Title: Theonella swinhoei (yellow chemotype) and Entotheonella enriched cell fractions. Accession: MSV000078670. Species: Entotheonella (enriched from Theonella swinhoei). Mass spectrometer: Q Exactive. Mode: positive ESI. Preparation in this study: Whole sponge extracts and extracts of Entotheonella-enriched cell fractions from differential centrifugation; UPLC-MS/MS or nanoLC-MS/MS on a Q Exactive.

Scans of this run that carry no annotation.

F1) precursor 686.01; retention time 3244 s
mz,intensity
144.102,5
149.023,21
157.122,11
175.133,25
233.174,9
236.149,44
237.153,6
285.009,4
290.284,33
291.287,6
304.300,3
355.069,4
359.027,9
360.028,3
389.160,5
442.352,41
443.355,14
444.364,4
445.372,5
446.346,9
447.351,4
460.363,100
461.366,35
462.190,8
462.370,7
474.378,5
683.464,21
684.466,21

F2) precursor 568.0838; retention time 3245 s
mz,intensity
149.023,7
157.122,18
175.133,35
227.201,48
228.203,5
233.175,11
250.252,5
252.268,27
253.273,6
256.263,41
257.267,7
262.253,5
264.268,92
265.272,22
266.284,29
267.286,5
276.269,33
277.273,8
278.284,100
279.287,21
282.279,10
296.295,11
407.818,5
422.802,6
425.829,6
426.829,5
447.291,6
493.434,8

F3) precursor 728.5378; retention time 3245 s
mz,intensity
157.122,11
162.113,63
163.116,18
175.133,32
184.073,100
209.105,42
223.063,8
227.200,35
233.175,13
266.284,8
278.284,39
279.287,34
301.141,11
309.278,31
336.326,10
337.329,11
413.266,21
414.270,33
415.272,8
422.362,7
423.366,11
522.526,8
547.528,13
664.644,14
708.633,99
709.636,42
710.640,10
726.647,23

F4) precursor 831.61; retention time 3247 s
mz,intensity
173.132,12
175.133,75
177.164,9
184.073,100
191.143,9
225.043,13
227.200,7
233.175,37
239.094,10
283.019,23
285.009,22
291.216,8
299.061,30
307.262,13
355.069,35
359.028,27
413.266,16
414.268,7
441.298,10
478.332,9
537.487,19
538.491,9
551.496,11
552.513,9
682.406,58
683.391,25
684.402,12
716.316,8

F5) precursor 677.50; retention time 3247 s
mz,intensity
149.133,6
151.148,5
157.122,7
163.148,7
173.132,59
174.136,6
175.133,12
177.164,48
178.167,5
184.073,8
185.132,5
189.164,20
233.174,5
255.210,7
259.242,92
260.245,16
268.263,4
278.284,7
282.279,5
292.301,5
299.257,4
357.242,71
358.245,14
361.273,17
535.473,4
537.488,100
538.491,42
643.469,7

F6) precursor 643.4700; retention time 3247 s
mz,intensity
135.117,10
149.133,4
157.122,5
159.138,2
173.132,15
174.136,2
175.133,12
177.164,3
233.174,5
259.242,11
260.246,2
264.268,12
265.253,2
280.263,8
285.279,100
286.282,25
287.284,2
303.289,4
313.310,45
314.313,13
357.242,8
358.245,2
385.237,11
386.240,4
502.498,21
520.511,5
643.472,12

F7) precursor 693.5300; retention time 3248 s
mz,intensity
149.023,20
151.148,4
157.086,9
157.122,6
162.112,12
165.164,4
175.133,17
184.073,15
221.226,3
233.175,7
264.268,21
278.284,23
282.279,9
292.299,7
301.141,6
313.274,8
322.311,3
413.266,26
414.269,6
516.515,3
537.488,6
550.491,6
551.503,100
552.507,48
553.510,12
590.550,8
633.631,4
677.618,13

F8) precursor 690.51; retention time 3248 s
mz,intensity
149.023,18
150.027,3
151.148,4
157.122,7
165.164,2
167.034,2
175.133,18
176.136,2
184.073,11
221.226,2
233.174,7
278.285,5
282.279,5
290.284,5
292.298,2
304.300,3
313.274,6
389.159,3
390.166,3
462.188,4
463.192,2
537.489,5
549.489,21
550.489,8
551.503,100

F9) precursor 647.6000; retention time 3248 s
mz,intensity
135.117,11
149.024,27
157.122,43
159.138,10
173.059,3
173.132,21
175.133,100
176.136,12
177.164,4
184.074,6
233.175,29
234.178,3
251.185,5
264.268,53
265.272,10
280.264,25
281.265,5
291.214,3
304.096,3
309.226,4
335.291,6
502.499,65
503.503,25
504.505,5
520.510,14
521.509,6
563.375,3
645.488,19

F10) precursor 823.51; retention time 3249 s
mz,intensity
175.133,2
184.073,3
233.174,1
413.265,1
487.135,3
532.317,1
549.341,1
565.517,1
599.261,12
600.264,4
711.386,42
712.389,20
713.392,4
823.512,100

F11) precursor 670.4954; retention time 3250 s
mz,intensity
149.023,95
157.122,18
167.034,9
175.133,46
225.042,6
227.200,53
233.175,20
278.284,5
285.009,7
290.283,7
291.214,4
299.062,7
355.070,6
359.028,8
360.028,6
361.026,8
389.160,7
390.168,6
413.265,5
432.368,100
433.372,33
444.368,15
445.370,5
446.385,29
447.389,9
505.332,5
621.416,5
668.585,5

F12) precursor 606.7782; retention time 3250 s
mz,intensity
133.086,16
135.117,4
149.024,19
157.122,41
174.992,4
175.133,100
176.136,6
184.074,6
225.042,5
233.175,26
234.179,4
238.253,4
239.094,7
249.061,4
291.216,4
294.278,7
367.108,20
368.111,5
383.087,5
423.172,14
439.148,27
439.201,10
478.331,5
493.249,5
495.266,24
496.266,6
549.314,7
550.314,5

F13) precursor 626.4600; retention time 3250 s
mz,intensity
149.132,2
157.122,3
159.138,2
173.154,2
175.133,4
187.169,3
201.185,3
215.201,3
227.201,6
229.216,2
285.279,100
286.282,23
287.285,3
303.289,4
313.310,12
314.313,3

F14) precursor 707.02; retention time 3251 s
mz,intensity
157.123,11
162.113,22
175.133,26
184.073,100
185.078,6
233.174,10
276.268,12
278.284,48
279.288,6
290.284,19
291.287,6
292.299,6
304.299,5
336.325,7
380.314,5
393.297,8
551.502,12
552.506,7
563.503,5
565.519,42
566.523,17
602.551,13
603.552,6
628.528,8
645.628,8
689.617,20
690.621,9
691.635,7

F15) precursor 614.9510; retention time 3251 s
mz,intensity
175.133,65
176.137,9
227.201,31
233.175,31
239.095,32
240.096,23
241.092,32
242.093,9
285.009,43
286.010,37
287.007,66
288.007,28
289.004,12
299.061,28
300.062,27
301.059,44
302.059,21
303.057,11
304.261,14
346.973,9
355.069,34
356.070,58
357.068,100
358.068,73
359.065,33
413.266,9
420.993,18
421.993,14

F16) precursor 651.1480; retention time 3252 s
mz,intensity
135.117,3
149.024,10
157.122,43
159.138,7
166.128,3
173.118,5
173.132,3
175.133,100
176.136,13
184.073,10
223.064,3
225.043,3
233.175,45
234.177,3
251.185,4
285.010,3
291.216,8
292.221,3
299.062,6
309.225,3
340.357,9
355.069,3
359.028,3
367.268,5
413.263,3
447.290,3
505.335,3
563.375,5

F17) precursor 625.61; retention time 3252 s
mz,intensity
135.117,3
149.023,4
149.133,3
157.122,5
159.138,3
163.148,2
173.154,2
175.133,10
187.169,2
201.185,2
215.200,2
233.175,3
247.242,2
285.279,100
286.282,23
287.285,2
303.290,4
313.310,13
314.315,4

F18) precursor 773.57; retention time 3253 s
mz,intensity
167.056,4
175.133,19
184.073,100
185.077,8
191.143,4
195.003,10
223.063,7
225.043,10
225.100,17
227.200,4
233.174,9
239.094,3
268.978,6
285.009,44
286.010,7
299.061,35
300.062,7
309.278,3
341.016,2
355.070,53
356.071,14
359.028,43
360.029,11
383.203,4
413.267,6
414.268,2
429.089,2
478.327,3

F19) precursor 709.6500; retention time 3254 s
mz,intensity
157.122,8
162.112,33
175.133,20
184.074,10
233.175,11
236.149,15
266.284,9
278.284,100
279.287,21
290.283,8
336.326,14
352.320,11
380.316,9
422.363,5
460.364,8
472.363,13
474.380,11
486.379,14
530.531,7
566.519,5
588.571,7
604.566,17
605.569,8
647.644,9
665.657,5
691.633,25
692.640,12
709.656,9

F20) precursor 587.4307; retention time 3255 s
mz,intensity
133.086,7
149.023,16
157.123,54
158.125,6
159.138,6
175.133,100
184.073,6
203.092,6
227.200,51
228.204,39
233.174,30
236.877,6
254.889,6
264.064,6
264.268,7
278.283,6
281.912,10
282.279,10
296.294,10
301.140,6
362.141,6
413.267,39
417.254,17
473.317,49
474.320,23
478.330,18
490.330,16
503.138,19

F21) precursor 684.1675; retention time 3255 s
mz,intensity
144.102,7
149.023,15
157.122,12
162.113,4
173.133,7
174.136,4
175.133,31
227.200,7
233.174,11
236.149,37
290.284,18
309.279,5
355.069,4
357.244,6
358.246,4
359.029,7
363.289,7
364.293,3
442.352,39
443.356,12
444.368,77
445.371,25
446.387,8
460.363,100
461.366,27
462.366,3
474.379,4
682.598,34

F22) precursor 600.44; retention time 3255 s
mz,intensity
175.133,100
176.137,11
193.195,7
233.175,45
251.185,6
255.232,9
266.247,10
278.285,9
280.263,7
291.217,9
294.279,9
296.295,13
309.224,11
311.294,12
331.209,6
389.252,15
413.266,12
447.293,19
471.303,20
472.305,8
473.318,28
478.328,9
505.333,16
527.364,12
529.383,10
563.375,17
564.379,6
582.544,6

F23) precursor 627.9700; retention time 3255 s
mz,intensity
131.107,2
133.086,2
135.117,4
149.023,8
149.133,3
157.122,9
159.138,3
163.148,3
173.154,3
175.133,16
187.170,2
201.185,3
215.200,2
227.200,30
228.204,4
229.215,3
233.174,5
247.242,2
285.279,100
286.282,33
287.285,5
303.288,5
313.309,13
314.313,3
621.425,2

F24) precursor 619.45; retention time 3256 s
mz,intensity
173.117,4
175.133,100
176.136,15
177.112,3
184.074,10
215.163,4
233.174,53
234.178,4
239.107,9
239.149,11
251.185,4
291.217,11
309.199,16
309.232,4
367.268,11
389.249,11
413.262,6
425.309,4
447.295,14
448.297,3
505.333,14
563.378,12
572.541,4
574.558,17
575.559,8
576.563,3
600.571,4
617.136,21

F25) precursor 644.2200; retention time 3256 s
mz,intensity
135.117,41
149.023,9
149.132,14
157.122,19
159.117,5
173.132,79
174.136,12
175.133,45
177.164,12
185.132,7
233.174,16
259.242,55
260.245,14
264.268,16
265.195,12
280.263,11
285.279,100
286.282,22
287.236,6
313.310,49
314.314,16
357.242,42
358.247,13
385.237,60
386.240,22
502.498,30
503.502,6
520.508,6

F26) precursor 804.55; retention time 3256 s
mz,intensity
171.005,3
175.133,9
184.073,17
189.016,6
227.200,4
233.175,4
301.141,29
302.144,6
413.266,100
414.269,32
415.273,5
802.611,10

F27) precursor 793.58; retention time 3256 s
mz,intensity
173.060,3
173.133,4
175.133,35
176.137,4
177.164,3
184.073,100
185.077,8
227.200,5
233.175,13
246.089,5
265.253,4
283.262,3
291.215,4
301.140,3
307.263,5
309.279,2
413.267,8
414.268,3
431.167,19
478.327,5
537.486,3
551.505,7
552.506,3
563.375,2
603.536,14
604.540,7
621.417,3
762.427,3

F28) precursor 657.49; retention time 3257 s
mz,intensity
157.122,4
175.133,10
227.200,6
233.175,5
255.232,4
432.368,100
433.371,30
434.374,6
446.384,2

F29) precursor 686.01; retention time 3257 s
mz,intensity
144.102,6
149.023,24
157.122,14
175.133,27
227.201,14
233.175,13
236.149,38
237.153,5
285.009,7
290.284,38
291.288,7
299.061,5
309.278,12
355.071,6
359.028,10
363.289,7
389.160,5
442.353,37
443.355,12
444.367,9
445.372,17
460.363,100
461.366,34
462.190,7
462.369,7
683.463,42
683.599,8
684.465,46

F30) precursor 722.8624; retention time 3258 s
mz,intensity
150.027,8
157.122,7
162.113,50
167.034,6
175.133,19
184.073,94
185.077,11
233.175,7
236.149,12
266.284,6
278.284,40
290.284,5
301.141,14
336.326,10
380.316,6
413.266,57
422.363,13
439.389,6
456.369,6
468.369,6
474.379,13
486.378,11
546.525,11
550.556,12
551.569,6
620.562,5
663.639,14
707.629,100
